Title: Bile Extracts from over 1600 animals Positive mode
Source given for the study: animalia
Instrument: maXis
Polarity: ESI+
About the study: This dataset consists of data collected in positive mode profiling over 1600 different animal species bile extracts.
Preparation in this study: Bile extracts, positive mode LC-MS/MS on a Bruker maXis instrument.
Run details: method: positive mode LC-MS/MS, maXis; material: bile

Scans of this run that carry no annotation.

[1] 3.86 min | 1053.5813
peak_mz: 337.253; 382.209; 462.268; 463.269; 464.272; 480.269; 484.248; 500.213; 502.265; 520.269; 538.281; 539.282; 540.285; 961.489
int: 11; 7; 100; 37; 11; 12; 12; 10; 6; 11; 54; 20; 6; 6

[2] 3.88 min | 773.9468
peak_mz: 126.024; 199.151; 337.254; 338.257; 382.205; 462.266; 463.270; 464.266; 480.274; 481.281; 498.290
int: 3; 4; 10; 3; 4; 100; 31; 10; 15; 4; 5

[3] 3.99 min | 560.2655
peak_mz: 109.072; 119.085; 121.107; 128.019; 179.050; 208.054; 215.145; 255.130; 309.203; 500.190; 524.249; 554.227; 558.241; 560.260
int: 6; 6; 6; 6; 7; 9; 6; 6; 6; 7; 11; 8; 17; 100

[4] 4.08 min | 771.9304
peak_mz: 126.023; 208.064; 337.254; 355.265; 462.265; 463.270; 480.277; 481.282; 482.276; 494.263; 498.290; 499.288; 512.253; 516.289
int: 9; 3; 9; 6; 56; 14; 100; 26; 12; 3; 26; 6; 2; 3

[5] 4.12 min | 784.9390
peak_mz: 184.075; 355.269; 462.272; 463.277; 480.214; 480.277; 481.273; 482.282; 498.287; 499.283; 516.289; 520.267; 538.284; 539.286
int: 12; 13; 56; 15; 17; 100; 36; 16; 47; 17; 16; 21; 98; 25

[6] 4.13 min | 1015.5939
peak_mz: 126.023; 337.256; 338.246; 355.264; 462.269; 463.261; 464.262; 480.159; 480.278; 481.281; 482.272; 498.284; 499.292; 516.302
int: 12; 10; 5; 13; 45; 12; 9; 6; 100; 34; 10; 18; 14; 9

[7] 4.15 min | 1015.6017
peak_mz: 126.023; 462.263; 463.255; 464.276; 465.273; 480.275; 481.270; 482.281; 498.291; 499.292; 514.281; 515.297; 516.298; 517.305
int: 14; 81; 16; 29; 8; 100; 32; 17; 20; 9; 11; 8; 9; 9

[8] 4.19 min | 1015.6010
peak_mz: 126.025; 337.254; 462.265; 463.271; 464.280; 465.285; 466.283; 478.266; 480.278; 481.278; 482.291; 496.272; 498.289; 500.294
int: 9; 7; 34; 11; 100; 35; 9; 10; 54; 18; 21; 8; 16; 6

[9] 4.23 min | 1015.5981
peak_mz: 337.251; 450.267; 462.266; 463.268; 464.280; 465.283; 466.280; 480.276; 481.279; 482.290; 483.290; 498.287; 499.289; 500.303
int: 9; 6; 84; 26; 99; 31; 9; 100; 33; 24; 7; 21; 6; 6

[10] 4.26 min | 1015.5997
peak_mz: 337.252; 338.255; 462.266; 463.271; 464.277; 465.284; 480.278; 481.278; 482.288; 498.286; 499.292; 500.290; 516.298; 517.299
int: 13; 4; 100; 30; 22; 5; 46; 13; 7; 20; 6; 3; 8; 2

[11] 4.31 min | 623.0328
peak_mz: 289.945; 331.953; 351.959; 353.956; 393.969; 413.976; 415.973; 455.989; 475.993; 477.987; 540.007; 541.012; 558.017; 623.032
int: 9; 12; 9; 7; 21; 14; 16; 20; 23; 39; 100; 11; 32; 99

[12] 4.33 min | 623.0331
peak_mz: 289.944; 331.951; 351.960; 393.970; 413.977; 415.973; 455.989; 457.977; 475.994; 477.989; 540.006; 541.013; 558.018; 623.032
int: 9; 15; 11; 26; 15; 17; 25; 6; 28; 42; 100; 14; 36; 98

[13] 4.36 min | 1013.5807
peak_mz: 126.026; 337.249; 355.266; 462.267; 463.272; 464.272; 480.277; 481.281; 482.278; 498.285; 499.288; 500.289; 520.271; 521.274
int: 5; 5; 3; 35; 10; 6; 100; 32; 9; 22; 6; 3; 12; 4

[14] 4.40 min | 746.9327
peak_mz: 126.024; 208.065; 339.269; 460.253; 462.264; 464.281; 465.284; 466.282; 478.261; 480.274; 482.292; 483.293; 500.298
int: 3; 2; 4; 3; 3; 100; 27; 6; 6; 4; 12; 3; 3

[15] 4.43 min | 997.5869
peak_mz: 464.282; 465.285; 466.283; 482.292; 483.296; 484.293; 500.303; 501.305
int: 100; 26; 6; 41; 10; 2; 14; 4

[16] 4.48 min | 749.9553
peak_mz: 339.266; 464.281; 465.285; 466.283; 482.293; 483.295; 500.302
int: 4; 100; 30; 9; 12; 3; 2

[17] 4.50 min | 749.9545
peak_mz: 201.165; 339.268; 464.281; 465.285; 466.283; 482.293; 483.295
int: 2; 4; 100; 30; 9; 12; 4

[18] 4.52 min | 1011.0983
peak_mz: 464.282; 465.285; 466.282; 482.292; 483.295; 486.272; 500.304; 501.310; 504.276; 522.286; 523.290; 524.286; 999.602; 1000.618
int: 100; 31; 10; 39; 12; 4; 18; 5; 8; 81; 27; 8; 7; 4

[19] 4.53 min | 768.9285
peak_mz: 126.024; 201.165; 208.060; 215.181; 339.267; 464.283; 465.282; 466.286; 482.293; 502.229; 503.234; 504.282; 520.241; 522.287
int: 3; 4; 3; 3; 5; 100; 29; 11; 8; 9; 3; 3; 3; 7

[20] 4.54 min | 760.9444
peak_mz: 148.006; 184.074; 464.282; 465.287; 466.280; 482.289; 483.300; 486.265; 487.272; 504.274; 505.280; 522.285; 523.289; 524.284
int: 6; 5; 100; 29; 13; 14; 4; 25; 9; 29; 7; 57; 16; 5

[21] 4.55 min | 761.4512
peak_mz: 148.005; 184.074; 339.269; 464.282; 465.285; 466.282; 482.289; 486.262; 487.263; 504.275; 505.275; 522.284; 523.287; 524.276
int: 4; 5; 5; 100; 33; 11; 14; 27; 7; 29; 9; 61; 18; 5

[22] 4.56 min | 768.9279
peak_mz: 126.021; 201.161; 208.069; 314.142; 339.259; 464.282; 465.282; 466.284; 482.292; 483.295; 486.262; 502.220; 504.269; 522.284
int: 2; 3; 3; 3; 6; 100; 30; 8; 4; 2; 3; 6; 4; 9

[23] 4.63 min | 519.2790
peak_mz: 126.025; 148.006; 175.151; 201.164; 208.065; 215.180; 339.266; 464.281; 465.285; 466.279; 486.264; 502.230; 503.234; 504.273
int: 12; 44; 8; 24; 11; 9; 21; 100; 32; 10; 72; 44; 13; 16

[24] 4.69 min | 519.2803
peak_mz: 126.026; 148.007; 201.166; 208.063; 215.180; 339.266; 464.282; 465.283; 466.284; 486.263; 487.267; 502.229; 503.234; 504.273
int: 10; 45; 16; 14; 12; 18; 100; 24; 11; 78; 8; 42; 18; 18

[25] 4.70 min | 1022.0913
peak_mz: 464.282; 465.287; 466.283; 482.289; 483.296; 486.265; 500.298; 504.277; 522.286; 523.287; 524.294; 544.265; 965.508; 1001.541
int: 100; 34; 9; 30; 11; 5; 13; 9; 100; 29; 11; 7; 6; 5

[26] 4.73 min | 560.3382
peak_mz: 126.021; 189.160; 201.167; 202.170; 208.065; 215.178; 262.111; 321.254; 328.166; 339.267; 464.281; 465.282; 466.286; 526.251
int: 15; 12; 33; 10; 16; 12; 9; 14; 9; 36; 100; 29; 11; 16

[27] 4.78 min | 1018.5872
peak_mz: 464.178; 464.281; 465.287; 466.289; 482.292; 483.295; 486.275; 500.309; 501.301; 504.270; 522.287; 523.279; 524.287; 544.257
int: 6; 85; 26; 9; 37; 9; 5; 13; 5; 13; 100; 19; 7; 7

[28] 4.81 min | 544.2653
peak_mz: 119.084; 148.002; 189.160; 201.126; 486.261; 502.206; 504.241; 505.232; 518.212; 523.238; 526.262; 527.254; 541.262; 544.270
int: 3; 4; 4; 5; 5; 3; 4; 3; 5; 4; 7; 4; 3; 100

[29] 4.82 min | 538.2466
peak_mz: 148.004; 157.100; 184.074; 199.144; 215.179; 353.233; 502.175; 502.220; 520.148; 520.244; 521.249; 522.223; 523.240; 538.251
int: 5; 3; 12; 3; 3; 2; 5; 10; 3; 19; 9; 3; 2; 100

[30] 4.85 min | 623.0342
peak_mz: 289.946; 331.952; 351.957; 393.970; 413.976; 415.974; 455.986; 457.980; 475.996; 477.991; 540.006; 541.006; 558.019; 623.032
int: 8; 14; 11; 24; 16; 18; 24; 8; 32; 50; 100; 13; 36; 91

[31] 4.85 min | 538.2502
peak_mz: 104.109; 119.081; 143.088; 148.010; 184.074; 187.133; 235.125; 339.278; 502.209; 502.244; 520.226; 521.211; 522.267; 538.250
int: 5; 3; 4; 7; 25; 4; 4; 3; 8; 10; 20; 7; 3; 100

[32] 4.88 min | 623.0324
peak_mz: 289.943; 331.957; 351.957; 393.971; 413.980; 415.973; 455.988; 457.988; 475.992; 477.987; 540.008; 541.014; 558.018; 623.033
int: 8; 11; 12; 22; 17; 13; 22; 8; 31; 41; 100; 12; 41; 98

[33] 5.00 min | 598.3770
peak_mz: 120.017; 120.998; 130.051; 138.026; 147.122; 162.025; 163.026; 180.037; 255.209; 256.216; 383.322; 384.337; 538.250; 580.357
int: 10; 7; 9; 13; 5; 100; 9; 17; 19; 5; 15; 5; 5; 5

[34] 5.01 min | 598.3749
peak_mz: 120.015; 121.000; 130.054; 135.123; 138.023; 159.119; 162.025; 163.031; 180.034; 213.158; 255.210; 283.246; 383.325; 596.305
int: 16; 10; 8; 5; 10; 6; 100; 6; 12; 5; 12; 5; 15; 6

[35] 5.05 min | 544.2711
peak_mz: 135.118; 211.115; 225.166; 233.158; 255.215; 467.026; 526.244; 538.215; 542.253; 544.271
int: 5; 5; 4; 6; 6; 5; 5; 4; 5; 100

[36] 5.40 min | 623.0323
peak_mz: 289.946; 331.956; 333.948; 351.961; 393.969; 413.977; 415.971; 455.989; 475.995; 477.989; 540.006; 541.004; 558.016; 623.031
int: 8; 14; 8; 12; 23; 16; 13; 20; 23; 33; 100; 13; 36; 79

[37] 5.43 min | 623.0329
peak_mz: 289.945; 331.949; 351.957; 393.966; 413.978; 415.963; 455.986; 457.987; 475.992; 477.988; 540.008; 541.005; 558.020; 623.035
int: 7; 9; 9; 20; 14; 10; 19; 7; 18; 40; 100; 13; 34; 80

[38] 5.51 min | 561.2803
peak_mz: 142.940; 144.936; 148.005; 164.086; 201.146; 234.067; 253.187; 367.342; 433.262; 498.953; 522.243; 528.314; 540.263; 561.278
int: 100; 5; 8; 5; 5; 5; 5; 8; 5; 5; 7; 8; 7; 26

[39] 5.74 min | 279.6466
peak_mz: 104.109; 125.003; 131.002; 149.016; 167.025; 184.074; 185.077; 190.966; 192.956; 198.972; 216.981; 224.108; 228.978; 240.104
int: 32; 11; 7; 19; 15; 100; 10; 13; 7; 8; 30; 7; 28; 7

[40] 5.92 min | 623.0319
peak_mz: 289.944; 331.951; 333.951; 351.959; 393.972; 413.965; 415.973; 455.988; 475.998; 477.990; 540.002; 541.009; 558.012; 623.031
int: 12; 16; 9; 12; 26; 16; 18; 22; 22; 41; 95; 14; 37; 100

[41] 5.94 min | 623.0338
peak_mz: 289.940; 331.955; 351.957; 393.971; 413.971; 415.973; 455.985; 475.996; 477.987; 478.983; 540.005; 541.009; 558.015; 623.034
int: 10; 12; 8; 23; 15; 20; 25; 26; 51; 11; 100; 14; 30; 86

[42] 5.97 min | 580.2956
peak_mz: 147.121; 190.955; 521.264; 522.254; 539.266; 540.280; 557.218; 557.283; 558.284; 559.241; 559.278; 575.221; 575.297; 576.287
int: 5; 13; 16; 5; 33; 11; 13; 100; 30; 7; 9; 5; 23; 5

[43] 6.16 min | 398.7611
peak_mz: 109.106; 163.019; 205.030; 231.086; 257.213; 319.190; 321.214; 331.177; 331.215; 337.203; 338.207; 355.218; 360.207; 396.326
int: 8; 9; 5; 6; 6; 23; 6; 6; 17; 100; 25; 20; 7; 11

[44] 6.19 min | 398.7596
peak_mz: 124.994; 125.007; 130.062; 163.016; 163.149; 181.022; 184.072; 319.193; 331.218; 332.223; 337.203; 338.190; 355.218; 360.188
int: 10; 11; 6; 9; 6; 9; 7; 29; 7; 5; 100; 10; 17; 8

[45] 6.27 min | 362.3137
peak_mz: 102.088; 126.073; 138.065; 139.076; 140.082; 153.077; 180.112; 224.181; 292.290; 334.321; 362.318
int: 3; 8; 7; 23; 9; 4; 5; 4; 5; 3; 100

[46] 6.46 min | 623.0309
peak_mz: 204.975; 331.956; 351.960; 393.973; 413.982; 415.972; 455.986; 457.986; 475.999; 477.990; 540.006; 541.013; 558.017; 623.031
int: 8; 10; 9; 25; 18; 19; 25; 9; 19; 45; 88; 13; 33; 100

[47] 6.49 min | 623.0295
peak_mz: 289.940; 331.952; 351.955; 393.970; 413.972; 415.969; 455.988; 457.984; 475.992; 477.989; 540.008; 541.009; 558.020; 623.029
int: 8; 11; 9; 22; 15; 13; 27; 11; 23; 36; 100; 11; 32; 95

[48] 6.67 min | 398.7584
peak_mz: 125.006; 163.019; 181.035; 184.078; 319.195; 331.214; 332.225; 337.204; 338.209; 339.215; 341.193; 355.216; 356.200; 360.220
int: 14; 24; 5; 14; 22; 18; 5; 100; 27; 5; 5; 13; 5; 6

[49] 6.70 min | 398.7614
peak_mz: 125.002; 163.017; 184.073; 313.209; 319.194; 320.200; 331.213; 337.206; 338.202; 339.215; 341.209; 355.218; 356.212; 360.216
int: 8; 12; 15; 5; 12; 5; 15; 100; 17; 5; 4; 13; 5; 11

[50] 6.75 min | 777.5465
peak_mz: 146.984; 164.996; 184.077; 185.073; 264.246; 478.331; 502.322; 575.511; 576.527; 597.478; 598.487; 721.398; 721.476; 722.491
int: 54; 6; 95; 5; 5; 6; 9; 29; 5; 77; 24; 16; 100; 28

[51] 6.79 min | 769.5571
peak_mz: 146.984; 164.011; 184.075; 185.076; 335.258; 337.277; 341.299; 603.533; 627.538; 628.533; 629.550; 758.568; 766.533; 767.522
int: 6; 21; 100; 9; 6; 6; 8; 7; 38; 11; 9; 7; 14; 7

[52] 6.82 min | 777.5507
peak_mz: 146.986; 164.997; 184.075; 465.222; 478.332; 502.321; 575.432; 575.508; 576.512; 597.483; 598.491; 721.395; 721.472; 722.484
int: 100; 10; 90; 9; 7; 8; 9; 42; 11; 70; 29; 11; 43; 15

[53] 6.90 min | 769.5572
peak_mz: 146.985; 164.010; 184.074; 203.186; 339.288; 341.302; 625.515; 626.521; 627.529; 628.540; 629.544; 758.570; 766.521; 767.526
int: 7; 17; 100; 8; 8; 12; 8; 7; 41; 19; 13; 12; 11; 8

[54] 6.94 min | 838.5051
peak_mz: 146.983; 184.074; 185.080; 186.070; 502.300; 502.325; 575.505; 597.478; 624.537; 652.602; 721.468; 780.550; 781.505; 781.554
int: 40; 100; 14; 6; 6; 9; 9; 14; 6; 7; 24; 24; 7; 14

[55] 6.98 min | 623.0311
peak_mz: 331.954; 373.959; 393.968; 413.978; 415.969; 455.986; 475.962; 475.997; 477.985; 478.987; 540.003; 541.012; 558.021; 623.030
int: 14; 10; 21; 21; 12; 20; 10; 31; 35; 9; 100; 15; 31; 84

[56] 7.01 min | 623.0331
peak_mz: 331.951; 351.963; 393.973; 413.979; 415.968; 455.986; 457.984; 475.999; 477.983; 539.907; 540.007; 541.005; 558.011; 623.036
int: 15; 9; 25; 18; 15; 20; 9; 20; 43; 11; 100; 20; 32; 86

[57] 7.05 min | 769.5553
peak_mz: 120.971; 146.986; 164.008; 184.075; 185.079; 341.308; 625.514; 627.532; 628.538; 629.552; 721.476; 723.486; 758.574; 766.537
int: 7; 9; 18; 100; 11; 14; 7; 43; 32; 13; 7; 6; 6; 10

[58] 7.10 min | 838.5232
peak_mz: 146.987; 184.073; 185.080; 502.284; 575.492; 576.492; 597.488; 598.393; 598.456; 721.486; 722.485; 780.547; 781.563; 836.709
int: 23; 100; 9; 6; 9; 5; 14; 6; 15; 20; 10; 31; 17; 7

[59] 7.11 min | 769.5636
peak_mz: 146.982; 164.009; 184.075; 185.075; 341.306; 625.509; 627.530; 628.541; 629.543; 721.466; 723.497; 758.559; 766.521; 767.555
int: 9; 13; 100; 8; 11; 6; 45; 16; 8; 5; 6; 10; 8; 5

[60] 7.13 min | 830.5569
peak_mz: 146.986; 184.076; 185.081; 389.299; 502.327; 625.521; 645.498; 647.422; 647.504; 648.517; 771.423; 771.498; 773.503; 830.566
int: 23; 100; 9; 4; 11; 4; 4; 4; 21; 12; 4; 8; 3; 9

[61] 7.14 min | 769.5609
peak_mz: 120.970; 146.982; 164.008; 184.074; 341.309; 604.536; 625.515; 627.527; 628.524; 629.540; 630.553; 758.578; 766.534; 767.544
int: 7; 10; 20; 100; 20; 7; 9; 52; 17; 20; 7; 11; 12; 7

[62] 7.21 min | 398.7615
peak_mz: 97.065; 109.099; 125.006; 163.016; 181.029; 184.046; 184.078; 319.186; 331.211; 337.129; 337.202; 338.209; 355.211; 360.209
int: 6; 7; 13; 6; 9; 7; 9; 9; 13; 9; 100; 12; 22; 6

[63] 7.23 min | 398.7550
peak_mz: 125.001; 163.009; 184.073; 240.101; 313.208; 319.170; 319.195; 331.207; 332.231; 337.135; 337.202; 338.214; 355.219; 360.205
int: 6; 8; 15; 6; 5; 5; 7; 12; 5; 6; 100; 13; 19; 7

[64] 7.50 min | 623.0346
peak_mz: 287.947; 289.948; 331.959; 373.954; 393.966; 413.983; 415.971; 455.989; 475.995; 477.987; 540.006; 541.004; 558.018; 623.033
int: 12; 16; 20; 10; 20; 13; 16; 24; 22; 52; 100; 12; 27; 81

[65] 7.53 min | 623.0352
peak_mz: 331.958; 351.960; 393.976; 413.973; 415.975; 455.991; 475.996; 477.990; 478.974; 539.915; 540.003; 541.009; 558.014; 623.031
int: 12; 10; 19; 15; 12; 14; 24; 36; 7; 8; 100; 16; 26; 79

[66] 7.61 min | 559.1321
peak_mz: 184.078; 224.068; 225.047; 225.083; 269.016; 285.023; 287.000; 299.058; 300.058; 302.041; 305.023; 337.245; 358.061; 559.130
int: 9; 6; 10; 5; 6; 7; 7; 8; 11; 6; 10; 6; 10; 100

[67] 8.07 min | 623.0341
peak_mz: 331.952; 351.957; 393.971; 413.975; 415.975; 455.989; 457.991; 475.993; 477.984; 540.006; 541.014; 558.017; 559.020; 623.031
int: 16; 7; 26; 19; 13; 17; 11; 33; 42; 100; 9; 47; 12; 84

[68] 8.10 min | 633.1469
peak_mz: 168.051; 223.063; 225.045; 287.018; 299.074; 300.051; 301.043; 303.025; 306.021; 356.045; 356.075; 357.070; 361.031; 633.148
int: 3; 5; 6; 4; 3; 3; 4; 3; 3; 3; 3; 4; 4; 100

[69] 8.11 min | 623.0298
peak_mz: 289.946; 331.949; 351.961; 352.946; 393.969; 413.972; 415.976; 455.984; 475.994; 477.987; 540.004; 541.010; 558.012; 623.034
int: 13; 10; 14; 11; 24; 18; 18; 22; 22; 39; 88; 14; 37; 100

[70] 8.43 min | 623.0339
peak_mz: 331.952; 351.961; 393.972; 413.970; 415.976; 455.994; 457.967; 475.986; 477.996; 539.934; 540.005; 541.002; 558.022; 623.030
int: 16; 11; 23; 17; 18; 20; 11; 28; 33; 11; 100; 19; 33; 84

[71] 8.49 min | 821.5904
peak_mz: 146.985; 184.074; 185.078; 649.527; 650.517; 756.546; 759.490; 773.454; 773.519; 774.514; 807.585; 810.587; 811.602; 819.563
int: 15; 100; 13; 6; 4; 7; 3; 4; 6; 3; 3; 9; 5; 3

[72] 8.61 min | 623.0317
peak_mz: 289.942; 333.954; 393.965; 413.983; 415.959; 455.950; 455.987; 475.994; 477.987; 540.008; 540.993; 557.972; 558.020; 623.026
int: 13; 9; 18; 21; 13; 10; 28; 20; 25; 100; 14; 10; 33; 84

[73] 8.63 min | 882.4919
peak_mz: 104.110; 146.987; 246.910; 252.266; 264.271; 284.002; 286.997; 303.968; 303.987; 305.979; 306.982; 307.963; 783.591; 882.482
int: 3; 3; 3; 4; 8; 3; 3; 3; 3; 100; 18; 5; 3; 13

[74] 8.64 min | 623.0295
peak_mz: 331.944; 351.958; 393.963; 413.983; 415.972; 455.981; 475.989; 477.988; 478.976; 539.924; 540.010; 541.006; 558.017; 623.031
int: 15; 16; 19; 22; 17; 24; 33; 44; 15; 16; 100; 21; 49; 92

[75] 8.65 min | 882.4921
peak_mz: 104.108; 146.975; 184.075; 221.899; 246.904; 264.270; 283.025; 305.980; 306.928; 306.981; 307.982; 628.273; 783.570; 882.493
int: 3; 3; 3; 2; 3; 6; 5; 100; 4; 12; 3; 4; 3; 11

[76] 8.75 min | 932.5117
peak_mz: 146.987; 184.075; 185.078; 186.083; 289.970; 303.989; 305.933; 305.978; 306.980; 723.492; 761.578; 782.571; 783.566; 932.506
int: 11; 76; 11; 8; 8; 10; 18; 100; 26; 9; 8; 10; 8; 17

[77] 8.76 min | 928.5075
peak_mz: 146.983; 184.074; 185.074; 303.967; 303.994; 305.978; 306.981; 577.474; 599.493; 723.475; 760.593; 761.590; 782.558; 882.511
int: 8; 100; 7; 6; 5; 27; 6; 4; 5; 4; 11; 6; 7; 5

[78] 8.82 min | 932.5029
peak_mz: 104.109; 146.984; 184.072; 185.081; 303.989; 305.980; 306.976; 307.981; 555.187; 611.483; 723.492; 760.577; 782.576; 932.500
int: 9; 9; 82; 15; 8; 100; 15; 9; 6; 6; 10; 14; 6; 13

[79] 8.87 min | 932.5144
peak_mz: 104.111; 146.988; 184.077; 185.081; 289.988; 303.987; 305.979; 306.982; 630.281; 723.499; 761.589; 782.525; 930.803; 932.513
int: 10; 9; 97; 12; 7; 8; 100; 16; 8; 7; 7; 8; 6; 13

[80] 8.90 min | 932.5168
peak_mz: 183.998; 184.075; 289.983; 303.967; 305.981; 306.983; 307.984; 625.515; 630.281; 723.504; 760.576; 761.598; 762.578; 783.562
int: 6; 75; 4; 5; 100; 21; 7; 4; 4; 4; 4; 5; 6; 5

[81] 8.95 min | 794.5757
peak_mz: 146.987; 164.011; 184.076; 185.082; 369.324; 599.504; 612.513; 649.519; 655.559; 723.503; 735.490; 760.601; 782.571; 794.576
int: 15; 3; 100; 6; 3; 3; 3; 4; 14; 3; 4; 4; 4; 3

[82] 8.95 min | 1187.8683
peak_mz: 184.073; 723.491; 760.587; 782.474; 782.569; 783.573; 784.573; 808.559; 809.573; 810.616; 811.611; 832.570; 833.556; 833.597
int: 39; 13; 16; 12; 100; 35; 11; 13; 12; 11; 11; 40; 11; 20

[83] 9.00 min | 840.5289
peak_mz: 125.003; 146.984; 184.075; 185.081; 186.002; 186.083; 577.514; 599.504; 723.499; 774.544; 775.549; 782.562; 783.576; 837.629
int: 4; 18; 100; 9; 3; 4; 5; 11; 12; 7; 4; 19; 14; 5

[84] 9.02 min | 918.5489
peak_mz: 146.985; 577.459; 577.532; 599.440; 599.500; 600.503; 723.431; 723.512; 724.485; 752.572; 782.404; 782.468; 782.576; 783.581
int: 100; 11; 14; 11; 30; 11; 11; 41; 13; 10; 10; 11; 88; 46

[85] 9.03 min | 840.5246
peak_mz: 146.983; 184.076; 185.078; 577.527; 599.444; 599.504; 600.487; 653.545; 723.491; 774.508; 775.528; 782.560; 783.570; 840.520
int: 11; 100; 11; 4; 3; 7; 5; 4; 11; 5; 4; 20; 8; 3

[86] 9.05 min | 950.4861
peak_mz: 146.986; 184.078; 305.981; 577.467; 577.519; 599.501; 600.504; 723.496; 724.463; 724.501; 782.568; 783.499; 783.569; 784.576
int: 56; 27; 14; 10; 17; 47; 13; 61; 13; 22; 100; 13; 31; 11

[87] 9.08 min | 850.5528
peak_mz: 146.984; 164.994; 184.077; 577.511; 599.490; 600.507; 723.373; 723.491; 724.475; 780.539; 781.554; 782.563; 783.575; 784.559
int: 94; 11; 16; 25; 56; 30; 8; 54; 20; 11; 11; 100; 37; 14

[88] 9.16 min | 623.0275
peak_mz: 290.925; 291.938; 331.949; 349.960; 393.972; 413.977; 415.976; 455.985; 475.985; 477.975; 540.007; 541.016; 558.004; 623.034
int: 10; 13; 14; 15; 30; 22; 17; 24; 26; 37; 100; 13; 21; 95

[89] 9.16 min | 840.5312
peak_mz: 146.983; 184.074; 185.079; 577.514; 599.472; 599.510; 600.502; 723.438; 723.495; 774.534; 775.508; 775.548; 782.564; 783.572
int: 23; 100; 8; 12; 11; 13; 5; 5; 11; 7; 5; 4; 17; 10

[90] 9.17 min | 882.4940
peak_mz: 146.981; 264.269; 303.987; 305.906; 305.980; 306.978; 307.987; 463.220; 577.514; 599.501; 723.488; 782.572; 783.554; 882.485
int: 8; 6; 6; 4; 100; 17; 6; 4; 4; 5; 5; 6; 4; 18

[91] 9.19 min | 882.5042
peak_mz: 104.114; 146.985; 264.271; 283.022; 303.990; 305.980; 306.959; 306.988; 307.987; 577.512; 723.475; 780.545; 782.570; 784.565
int: 6; 14; 12; 8; 7; 100; 7; 13; 7; 5; 6; 7; 6; 6
